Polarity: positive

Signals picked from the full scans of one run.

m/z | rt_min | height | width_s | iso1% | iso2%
608.602 | 3.79 | 5.2e1 | 5 | - | -
680.067 | 3.80 | 6.4e1 | 4 | - | -
1183.288 | 3.80 | 4.3e1 | 4 | - | -
1796.363 | 3.80 | 3.5e1 | 2 | 47 | -
724.048 | 3.80 | 2.8e1 | 4 | - | -
598.143 | 3.80 | 2.0e1 | 8 | - | -
1213.188 | 3.80 | 1.7e1 | 3 | - | -
743.191 | 3.80 | 1.5e1 | 4 | - | -
681.066 | 3.81 | 5.9e1 | 4 | - | -
318.202 | 3.81 | 2.2e1 | 4 | - | -
1216.234 | 3.81 | 5.0e1 | 4 | 75 | -
406.164 | 3.82 | 5.6e1 | 9 | - | -
177.055 | 3.83 | 3.4e1 | 4 | - | -
115.966 | 3.83 | 1.4e1 | 4 | - | -
604.125 | 3.86 | 2.4e1 | 4 | 62 | -
584.817 | 3.86 | 1.7e1 | 4 | - | -
597.138 | 3.86 | 4.5e1 | 3 | - | -
409.187 | 3.87 | 4.5e1 | 4 | - | -
548.145 | 3.88 | 4.5e1 | 3 | - | -
1199.231 | 3.88 | 2.9e1 | 4 | - | -
592.120 | 3.89 | 3.6e1 | 3 | - | -
618.057 | 3.89 | 3.5e1 | 3 | - | -
302.205 | 3.89 | 1.9e1 | 5 | - | -
458.223 | 3.91 | 5.5e1 | 2 | - | -
177.050 | 3.91 | 2.3e1 | 3 | - | -
158.002 | 3.92 | 1.3e1 | 10 | - | -
333.045 | 3.92 | 3.0e1 | 4 | - | -
613.730 | 3.92 | 3.0e1 | 5 | - | -
663.071 | 3.93 | 2.4e1 | 2 | - | -
634.145 | 3.94 | 3.2e1 | 4 | - | -
625.150 | 3.94 | 3.0e1 | 4 | - | -
447.096 | 3.94 | 2.7e1 | 3 | - | -
640.283 | 3.96 | 1.9e1 | 4 | - | -
113.967 | 3.97 | 4.9e1 | 7 | - | -
365.135 | 3.97 | 2.2e1 | 3 | - | -
787.204 | 3.97 | 2.1e1 | 4 | - | -
112.957 | 3.97 | 1.5e1 | 3 | - | -
728.214 | 3.97 | 4.6e1 | 3 | - | -
583.143 | 3.98 | 1.6e1 | 4 | - | -
355.069 | 4.03 | 2.9e1 | 4 | - | -
111.981 | 4.03 | 1.5e1 | 6 | - | -
452.223 | 4.04 | 2.7e1 | 4 | - | -
664.069 | 4.05 | 7.7e1 | 2 | - | -
619.069 | 4.05 | 6.3e1 | 3 | 32 | -
272.110 | 4.05 | 4.4e1 | 3 | - | -
588.139 | 4.05 | 4.3e1 | 3 | - | -
618.066 | 4.06 | 7.0e1 | 4 | - | -
1747.368 | 4.06 | 4.9e1 | 2 | - | -
567.354 | 4.07 | 5.3e1 | 4 | - | -
1521.267 | 4.07 | 3.1e1 | 3 | - | -
330.552 | 4.07 | 2.6e1 | 4 | - | -
728.225 | 4.07 | 2.4e1 | 5 | - | -
727.212 | 4.08 | 7.2e1 | 5 | - | -
478.568 | 4.08 | 3.1e1 | 3 | - | -
732.054 | 4.09 | 4.5e1 | 2 | - | -
436.013 | 4.09 | 4.2e1 | 4 | - | -
733.046 | 4.09 | 3.1e1 | 3 | - | -
361.057 | 4.09 | 2.7e1 | 4 | - | -
293.068 | 4.10 | 4.9e1 | 5 | - | -
612.154 | 4.10 | 4.9e1 | 5 | - | -
481.977 | 4.10 | 3.3e1 | 3 | - | -
841.089 | 4.11 | 2.0e1 | 3 | - | -
197.113 | 4.13 | 1.7e1 | 7 | - | -
335.130 | 4.13 | 2.3e1 | 4 | - | -
337.061 | 4.14 | 2.0e1 | 6 | - | -
461.248 | 4.14 | 1.5e1 | 4 | - | -
773.192 | 4.15 | 6.0e1 | 4 | - | -
619.075 | 4.16 | 6.1e1 | 3 | - | -
330.556 | 4.16 | 3.2e1 | 4 | - | -
620.070 | 4.16 | 1.7e1 | 5 | - | -
659.096 | 4.16 | 1.5e1 | 3 | - | -
664.075 | 4.17 | 5.0e1 | 4 | 55 | -
303.137 | 4.17 | 3.6e1 | 3 | - | -
1151.288 | 4.17 | 3.5e1 | 3 | - | -
141.958 | 4.17 | 3.0e1 | 5 | - | -
177.053 | 4.20 | 2.0e1 | 6 | - | -
757.209 | 4.22 | 2.8e1 | 4 | 46 | -
577.140 | 4.22 | 2.3e1 | 2 | - | -
141.960 | 4.24 | 4.3e1 | 23 | - | -
610.248 | 4.24 | 3.9e1 | 3 | - | -
588.137 | 4.24 | 1.7e1 | 3 | - | -
369.126 | 4.24 | 1.4e1 | 4 | - | -
158.002 | 4.24 | 1.4e1 | 10 | - | -
237.189 | 4.26 | 5.5e1 | 5 | - | -
341.137 | 4.28 | 2.1e1 | 4 | - | -
651.085 | 4.29 | 5.1e1 | 3 | - | -
1244.233 | 4.29 | 4.5e1 | 3 | - | -
529.050 | 4.29 | 3.3e1 | 4 | - | -
1212.313 | 4.29 | 2.1e1 | 3 | - | -
653.076 | 4.29 | 1.8e1 | 3 | - | -
488.101 | 4.30 | 1.5e1 | 4 | - | -
435.209 | 4.31 | 2.4e1 | 4 | - | -
128.951 | 4.33 | 4.5e1 | 32 | - | -
612.159 | 4.33 | 1.9e1 | 9 | - | -
115.965 | 4.34 | 1.5e1 | 23 | - | -
113.965 | 4.35 | 5.9e1 | 23 | - | -
112.013 | 4.36 | 1.9e1 | 4 | - | -
593.144 | 4.37 | 3.0e1 | 9 | - | -
114.971 | 4.37 | 1.4e1 | 4 | - | -
395.093 | 4.38 | 4.1e1 | 4 | - | -
197.079 | 4.39 | 7.6e1 | 3 | - | -
105.032 | 4.39 | 6.2e1 | 3 | - | -
779.180 | 4.40 | 4.6e1 | 3 | - | -
664.077 | 4.41 | 3.9e1 | 4 | - | -
773.194 | 4.41 | 1.4e1 | 3 | - | -
1464.297 | 4.41 | 3.5e1 | 3 | - | -
841.130 | 4.42 | 5.6e1 | 4 | - | -
1411.388 | 4.42 | 5.6e1 | 2 | - | -
840.118 | 4.42 | 5.2e1 | 4 | - | -
629.197 | 4.42 | 4.9e1 | 4 | - | -
802.195 | 4.42 | 3.9e1 | 4 | - | -
143.111 | 4.42 | 2.2e1 | 3 | - | -
177.055 | 4.42 | 1.9e1 | 5 | - | -
788.556 | 4.42 | 1.4e1 | 4 | - | -
657.164 | 4.43 | 1.9e1 | 5 | - | -
652.137 | 4.43 | 1.5e1 | 5 | - | -
537.157 | 4.46 | 3.7e1 | 3 | - | -
804.416 | 4.46 | 1.7e1 | 3 | - | -
581.144 | 4.46 | 1.3e1 | 6 | - | -
600.258 | 4.47 | 1.5e1 | 2 | - | -
130.967 | 4.49 | 5.9e1 | 22 | - | -
611.165 | 4.49 | 5.6e1 | 3 | - | -
209.085 | 4.49 | 1.3e1 | 3 | - | -
496.220 | 4.50 | 4.5e1 | 3 | - | -
801.218 | 4.51 | 7.4e1 | 3 | - | -
653.132 | 4.52 | 6.9e1 | 4 | - | -
515.227 | 4.52 | 1.4e1 | 4 | - | -
279.174 | 4.53 | 7.0e1 | 4 | - | -
682.143 | 4.53 | 3.5e1 | 4 | - | -
716.145 | 4.53 | 2.6e1 | 4 | - | -
279.169 | 4.54 | 7.6e1 | 5 | - | -
654.140 | 4.54 | 2.1e1 | 4 | - | -
423.125 | 4.57 | 2.4e1 | 4 | - | -
186.956 | 4.57 | 3.8e1 | 19 | - | -
100.510 | 4.57 | 1.4e1 | 7 | - | -
593.160 | 4.58 | 5.3e1 | 9 | - | -
609.186 | 4.58 | 3.7e1 | 4 | - | -
625.181 | 4.59 | 6.0e1 | 3 | - | -
110.017 | 4.59 | 1.4e1 | 9 | - | -
356.222 | 4.62 | 4.3e1 | 3 | - | -
565.151 | 4.62 | 1.7e1 | 7 | - | -
156.971 | 4.62 | 1.3e1 | 6 | - | -
581.152 | 4.63 | 4.7e1 | 3 | - | -
611.161 | 4.63 | 3.8e1 | 4 | - | -
612.179 | 4.63 | 1.3e1 | 4 | - | -
163.133 | 4.63 | 5.9e1 | 3 | - | -
130.966 | 4.64 | 5.8e1 | 7 | - | -
110.021 | 4.64 | 1.3e1 | 9 | - | -
137.060 | 4.65 | 3.6e1 | 4 | - | -
759.200 | 4.66 | 3.0e1 | 3 | - | -
358.144 | 4.67 | 7.2e1 | 4 | - | -
625.164 | 4.67 | 3.9e1 | 4 | - | -
594.143 | 4.67 | 3.9e1 | 4 | - | -
289.990 | 4.68 | 4.3e1 | 3 | - | -
577.150 | 4.68 | 4.0e1 | 14 | - | -
375.005 | 4.68 | 3.0e1 | 4 | - | -
318.181 | 4.68 | 2.1e1 | 3 | - | -
376.011 | 4.68 | 1.6e1 | 4 | - | -
313.144 | 4.69 | 2.7e1 | 4 | - | -
423.120 | 4.69 | 1.6e1 | 5 | - | -
557.162 | 4.71 | 3.0e1 | 4 | - | -
114.973 | 4.72 | 1.5e1 | 12 | - | -
159.969 | 4.72 | 1.4e1 | 3 | - | -
497.128 | 4.72 | 1.3e1 | 3 | - | -
129.128 | 4.73 | 1.4e1 | 3 | - | -
963.274 | 4.74 | 1.6e1 | 3 | - | -
340.080 | 4.74 | 5.2e1 | 4 | - | -
128.951 | 4.76 | 5.3e1 | 12 | - | -
344.256 | 4.76 | 2.7e1 | 4 | - | -
130.966 | 4.77 | 5.7e1 | 11 | - | -
186.958 | 4.77 | 4.6e1 | 9 | - | -
578.158 | 4.77 | 1.9e1 | 9 | - | -
169.976 | 4.80 | 1.6e1 | 6 | - | -
115.968 | 4.81 | 1.4e1 | 6 | - | -
145.926 | 4.81 | 1.4e1 | 7 | - | -
110.017 | 4.81 | 1.3e1 | 9 | - | -
577.157 | 4.82 | 6.3e1 | 9 | - | -
182.972 | 4.83 | 1.3e1 | 3 | - | -
375.007 | 4.84 | 4.8e1 | 3 | - | -
429.077 | 4.84 | 2.6e1 | 2 | - | -
112.958 | 4.84 | 1.3e1 | 12 | - | -
806.171 | 4.85 | 3.0e1 | 4 | - | -
944.120 | 4.85 | 1.7e1 | 3 | - | -
195.065 | 4.85 | 4.4e1 | 3 | - | -
679.101 | 4.85 | 2.6e1 | 4 | - | -
1571.427 | 4.86 | 3.8e1 | 3 | - | -
1624.350 | 4.86 | 3.8e1 | 3 | - | -
333.094 | 4.86 | 3.7e1 | 3 | - | -
799.666 | 4.87 | 1.5e1 | 4 | - | -
565.152 | 4.88 | 1.9e1 | 5 | - | -
1594.340 | 4.89 | 4.2e1 | 3 | 107 | 66
785.192 | 4.89 | 3.2e1 | 3 | 50 | -
413.569 | 4.90 | 2.0e1 | 4 | - | -
625.167 | 4.90 | 3.0e1 | 6 | - | -
479.107 | 4.90 | 2.3e1 | 5 | - | -
110.017 | 4.92 | 1.7e1 | 13 | - | -
717.198 | 4.96 | 4.4e1 | 4 | - | -
115.963 | 4.96 | 1.4e1 | 5 | - | -
112.014 | 4.96 | 1.8e1 | 6 | - | -
787.198 | 4.96 | 1.3e1 | 7 | - | -
567.173 | 4.97 | 5.4e1 | 3 | - | -
581.144 | 4.97 | 2.7e1 | 4 | - | -
401.146 | 4.97 | 2.1e1 | 3 | - | -
182.186 | 4.98 | 3.4e1 | 4 | - | -
186.959 | 4.99 | 4.4e1 | 5 | - | -
700.186 | 5.00 | 2.1e1 | 3 | - | -
189.087 | 5.01 | 2.9e1 | 5 | - | -
624.293 | 5.01 | 2.0e1 | 6 | - | -
100.508 | 5.01 | 1.7e1 | 11 | - | -
207.101 | 5.02 | 3.5e1 | 4 | - | -
510.234 | 5.03 | 4.8e1 | 3 | - | -
546.124 | 5.03 | 2.2e1 | 4 | - | -
193.085 | 5.03 | 1.3e1 | 4 | - | -
189.092 | 5.04 | 3.3e1 | 3 | - | -
128.952 | 5.05 | 5.9e1 | 31 | - | -
331.088 | 5.05 | 4.6e1 | 5 | - | -
595.170 | 5.06 | 4.8e1 | 4 | - | -
594.275 | 5.06 | 3.3e1 | 6 | - | -
802.207 | 5.06 | 1.4e1 | 5 | - | -
113.965 | 5.07 | 7.0e1 | 39 | - | -
701.183 | 5.07 | 1.6e1 | 4 | - | -
186.956 | 5.07 | 4.0e1 | 17 | - | -
112.016 | 5.07 | 2.8e1 | 17 | - | -
115.967 | 5.07 | 1.5e1 | 4 | - | -
112.957 | 5.10 | 1.6e1 | 4 | - | -
442.228 | 5.11 | 6.1e1 | 2 | 20 | -
141.960 | 5.11 | 4.5e1 | 22 | - | -
163.059 | 5.11 | 2.4e1 | 4 | - | -
289.094 | 5.11 | 2.2e1 | 3 | - | -
114.971 | 5.11 | 1.3e1 | 5 | - | -
128.949 | 5.12 | 5.7e1 | 5 | - | -
111.983 | 5.12 | 1.7e1 | 10 | - | -
743.216 | 5.12 | 3.1e1 | 4 | - | -
552.251 | 5.13 | 3.7e1 | 3 | - | -
595.155 | 5.13 | 3.7e1 | 6 | - | -
787.207 | 5.14 | 4.7e1 | 3 | - | -
114.974 | 5.16 | 1.5e1 | 2 | - | -
639.196 | 5.18 | 7.0e1 | 3 | - | -
799.171 | 5.18 | 3.8e1 | 4 | - | -
100.506 | 5.20 | 1.8e1 | 5 | - | -
601.172 | 5.21 | 2.9e1 | 2 | - | -
159.966 | 5.22 | 1.3e1 | 5 | - | -
209.153 | 5.23 | 4.7e1 | 3 | - | -
357.133 | 5.23 | 2.3e1 | 2 | - | -
263.972 | 5.24 | 2.7e1 | 4 | - | -
401.161 | 5.25 | 2.6e1 | 3 | - | -
110.017 | 5.27 | 1.5e1 | 11 | - | -
100.510 | 5.28 | 1.3e1 | 4 | - | -
588.078 | 5.29 | 7.7e1 | 5 | - | -
592.056 | 5.29 | 6.7e1 | 4 | 28 | -
1531.292 | 5.29 | 5.8e1 | 3 | - | -
1007.235 | 5.29 | 4.9e1 | 2 | - | -
525.122 | 5.29 | 4.3e1 | 4 | - | -
401.156 | 5.29 | 2.9e1 | 4 | 40 | -
590.074 | 5.29 | 2.7e1 | 5 | - | -
633.078 | 5.29 | 2.5e1 | 5 | - | -
829.182 | 5.30 | 6.9e1 | 5 | - | -
592.046 | 5.30 | 5.3e1 | 5 | - | -
1241.397 | 5.30 | 2.3e1 | 3 | - | -
1017.259 | 5.30 | 2.3e1 | 3 | - | -
330.072 | 5.30 | 2.0e1 | 3 | - | -
1284.732 | 5.30 | 1.8e1 | 2 | - | -
757.200 | 5.31 | 5.7e1 | 4 | - | -
955.255 | 5.32 | 4.7e1 | 3 | - | -
515.134 | 5.33 | 3.0e1 | 4 | - | -
169.977 | 5.33 | 1.6e1 | 4 | - | -
186.959 | 5.34 | 3.8e1 | 8 | - | -
845.206 | 5.34 | 5.5e1 | 2 | - | -
393.190 | 5.34 | 5.4e1 | 3 | - | -
191.143 | 5.35 | 6.4e1 | 3 | - | -
133.102 | 5.35 | 4.5e1 | 3 | - | -
149.136 | 5.35 | 1.6e1 | 3 | - | -
802.243 | 5.36 | 1.5e1 | 4 | - | -
520.233 | 5.37 | 2.7e1 | 3 | - | -
111.985 | 5.40 | 2.4e1 | 8 | - | -
347.073 | 5.41 | 2.0e1 | 3 | - | -
100.507 | 5.41 | 1.6e1 | 11 | - | -
837.292 | 5.42 | 1.7e1 | 4 | - | -
186.956 | 5.44 | 4.1e1 | 14 | - | -
115.965 | 5.44 | 1.9e1 | 11 | - | -
776.198 | 5.44 | 1.5e1 | 2 | - | -
491.124 | 5.46 | 2.8e1 | 4 | - | -
169.976 | 5.46 | 1.7e1 | 7 | - | -
111.019 | 5.47 | 5.5e1 | 48 | - | -
744.216 | 5.50 | 7.2e1 | 4 | - | -
771.194 | 5.52 | 3.4e1 | 3 | - | -
964.267 | 5.52 | 1.7e1 | 3 | - | -
110.018 | 5.53 | 2.2e1 | 14 | - | -
112.014 | 5.53 | 2.2e1 | 3 | - | -
641.187 | 5.53 | 1.4e1 | 4 | - | -
711.197 | 5.54 | 5.2e1 | 3 | - | -
714.196 | 5.54 | 2.1e1 | 3 | - | -
653.186 | 5.54 | 1.5e1 | 4 | - | -
671.190 | 5.55 | 3.9e1 | 4 | - | -
557.164 | 5.56 | 5.3e1 | 4 | - | -
802.216 | 5.56 | 3.1e1 | 3 | - | -
597.164 | 5.56 | 2.6e1 | 3 | 42 | -
114.971 | 5.56 | 1.8e1 | 3 | - | -
111.983 | 5.57 | 2.3e1 | 14 | - | -
130.967 | 5.59 | 7.5e1 | 52 | - | -
128.951 | 5.59 | 6.6e1 | 16 | - | -
186.958 | 5.59 | 5.2e1 | 16 | - | -
117.932 | 5.60 | 1.4e1 | 5 | - | -
145.930 | 5.60 | 1.4e1 | 10 | - | -
115.966 | 5.61 | 2.1e1 | 7 | - | -
141.961 | 5.61 | 4.8e1 | 17 | - | -
171.991 | 5.62 | 1.6e1 | 10 | - | -
721.215 | 5.62 | 1.4e1 | 4 | - | -
741.222 | 5.63 | 2.3e1 | 5 | - | -
154.992 | 5.63 | 1.7e1 | 5 | - | -
660.210 | 5.64 | 5.3e1 | 4 | 27 | -
599.309 | 5.65 | 4.5e1 | 4 | - | -
169.978 | 5.67 | 2.0e1 | 6 | - | -
771.239 | 5.67 | 5.2e1 | 3 | - | -
743.250 | 5.68 | 1.9e1 | 5 | - | -
405.118 | 5.69 | 3.8e1 | 3 | - | -
741.186 | 5.71 | 2.7e1 | 2 | - | -
712.197 | 5.71 | 1.6e1 | 3 | - | -
115.968 | 5.72 | 1.7e1 | 6 | - | -
100.511 | 5.72 | 1.4e1 | 3 | - | -
456.248 | 5.76 | 1.9e1 | 2 | - | -
213.146 | 5.77 | 6.0e1 | 3 | - | -
114.970 | 5.77 | 1.5e1 | 6 | - | -
413.043 | 5.78 | 4.1e1 | 4 | - | -
331.083 | 5.79 | 6.4e1 | 5 | - | -
330.076 | 5.79 | 3.5e1 | 4 | - | -
130.968 | 5.80 | 6.0e1 | 8 | - | -
156.964 | 5.81 | 1.3e1 | 6 | - | -
219.104 | 5.83 | 2.9e1 | 3 | - | -
468.237 | 5.83 | 4.4e1 | 2 | - | -
759.210 | 5.83 | 3.9e1 | 4 | - | -
831.186 | 5.83 | 2.5e1 | 2 | - | -
141.960 | 5.86 | 6.1e1 | 50 | - | -
227.025 | 5.86 | 2.7e1 | 3 | - | -
100.508 | 5.87 | 2.1e1 | 4 | - | -
278.988 | 5.89 | 1.4e1 | 4 | - | -
171.147 | 5.89 | 1.4e1 | 5 | - | -
139.039 | 5.89 | 6.2e1 | 4 | - | -
329.984 | 5.89 | 5.7e1 | 3 | - | -
775.208 | 5.89 | 3.6e1 | 4 | - | -
117.954 | 5.90 | 1.6e1 | 4 | - | -
232.981 | 5.90 | 1.5e1 | 5 | - | -
237.958 | 5.91 | 6.5e1 | 4 | - | -
527.146 | 5.93 | 2.1e1 | 3 | - | -
775.224 | 5.93 | 1.8e1 | 3 | - | -
171.993 | 5.94 | 1.6e1 | 4 | - | -
829.264 | 5.94 | 1.5e1 | 4 | - | -
687.198 | 5.96 | 3.0e1 | 4 | - | -
110.017 | 5.99 | 2.0e1 | 32 | - | -
741.209 | 5.99 | 2.0e1 | 6 | - | -
115.967 | 5.99 | 1.9e1 | 9 | - | -
171.988 | 6.00 | 1.5e1 | 4 | - | -
186.958 | 6.02 | 4.8e1 | 11 | - | -
775.205 | 6.05 | 5.8e1 | 3 | - | -
115.966 | 6.05 | 2.5e1 | 2 | - | -
145.931 | 6.05 | 2.1e1 | 6 | - | -
353.088 | 6.06 | 3.8e1 | 5 | - | -
114.970 | 6.06 | 1.9e1 | 19 | - | -
659.194 | 6.07 | 7.1e1 | 5 | 43 | -
111.985 | 6.08 | 3.0e1 | 11 | - | -
331.084 | 6.09 | 2.9e1 | 4 | - | -
527.163 | 6.09 | 2.5e1 | 3 | - | -
671.206 | 6.11 | 3.6e1 | 5 | 35 | -
515.116 | 6.11 | 1.3e1 | 3 | - | -
829.280 | 6.12 | 1.6e1 | 3 | - | -
110.020 | 6.13 | 2.1e1 | 8 | - | -
630.125 | 6.14 | 1.8e1 | 5 | - | -
128.952 | 6.16 | 6.6e1 | 28 | - | -
182.977 | 6.16 | 1.4e1 | 6 | - | -
139.989 | 6.20 | 1.8e1 | 7 | - | -
128.953 | 6.21 | 6.5e1 | 7 | - | -
112.959 | 6.21 | 1.7e1 | 5 | - | -
169.978 | 6.21 | 1.4e1 | 3 | - | -
145.931 | 6.22 | 1.9e1 | 9 | - | -
823.322 | 6.22 | 2.2e1 | 4 | - | -
115.961 | 6.27 | 2.0e1 | 6 | - | -
509.148 | 6.30 | 2.8e1 | 4 | - | -
197.151 | 6.31 | 2.4e1 | 4 | - | -
100.510 | 6.31 | 1.8e1 | 27 | - | -
179.145 | 6.32 | 6.2e1 | 3 | - | -
431.138 | 6.32 | 4.4e1 | 4 | - | -
161.133 | 6.32 | 3.4e1 | 2 | - | -
171.995 | 6.32 | 1.9e1 | 4 | - | -
399.197 | 6.32 | 7.2e1 | 4 | 20 | -
613.161 | 6.32 | 2.0e1 | 5 | - | -
143.962 | 6.32 | 1.6e1 | 3 | - | -
301.259 | 6.33 | 2.7e1 | 4 | - | -
481.314 | 6.34 | 3.0e1 | 6 | - | -
154.991 | 6.34 | 1.5e1 | 5 | - | -
669.172 | 6.35 | 5.1e1 | 5 | - | -
111.983 | 6.35 | 3.0e1 | 26 | - | -
478.154 | 6.36 | 3.0e1 | 5 | - | -
457.116 | 6.36 | 2.5e1 | 3 | - | -
139.986 | 6.36 | 1.4e1 | 5 | - | -
112.962 | 6.37 | 1.8e1 | 4 | - | -
810.281 | 6.39 | 7.6e1 | 3 | 49 | -
1579.451 | 6.40 | 6.8e1 | 2 | - | -
547.289 | 6.40 | 5.4e1 | 4 | - | -
556.151 | 6.40 | 3.9e1 | 4 | - | -
832.134 | 6.40 | 3.9e1 | 3 | - | -
